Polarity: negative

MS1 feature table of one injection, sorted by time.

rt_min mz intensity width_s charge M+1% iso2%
0.06 126.880 2.0e0 4 - - -
0.09 146.939 2.1e1 4 - - -
0.09 154.894 2.0e0 4 - - -
0.10 206.971 1.9e1 7 - - -
0.12 129.880 6.6e0 3 - - -
0.13 250.838 4.1e0 5 - - -
0.14 148.894 5.1e0 6 - - -
0.14 117.931 4.1e0 4 - - -
0.15 173.876 1.0e1 3 - - -
0.17 180.833 4.1e0 3 - - -
0.18 178.977 1.6e1 5 - - -
0.18 116.930 1.1e1 6 - - -
0.18 218.874 7.1e0 6 - - -
0.19 146.939 1.2e1 4 - - -
0.19 103.919 1.0e1 11 - - -
0.19 130.884 2.0e0 3 - - -
0.19 190.928 1.2e1 4 - - -
0.19 174.880 8.1e0 7 - - -
0.21 104.930 5.1e0 2 - - -
0.22 159.893 5.1e0 3 - - -
0.22 105.936 2.0e0 3 - - -
0.25 134.865 6.1e0 3 - - -
0.25 112.983 4.1e0 4 - - -
0.27 127.875 2.0e0 6 - - -
0.28 160.892 1.0e1 6 - - -
0.29 118.989 1.0e1 5 - - -
0.29 134.861 7.1e0 4 - - -
0.30 190.923 1.6e1 5 - - -
0.30 103.921 9.1e0 5 - - -
0.30 159.893 7.1e0 5 - - -
0.30 183.014 1.8e1 8 - - -
0.33 173.870 1.0e1 6 - - -
0.33 174.872 6.1e0 12 - - -
0.34 162.981 1.8e1 11 - - -
0.34 512.763 4.1e0 4 - - -
0.34 132.875 3.0e0 5 - - -
0.36 102.947 2.8e1 14 - - -
0.36 100.954 3.0e0 2 - - -
0.36 136.862 3.0e0 3 - - -
0.36 206.972 2.1e1 11 - - -
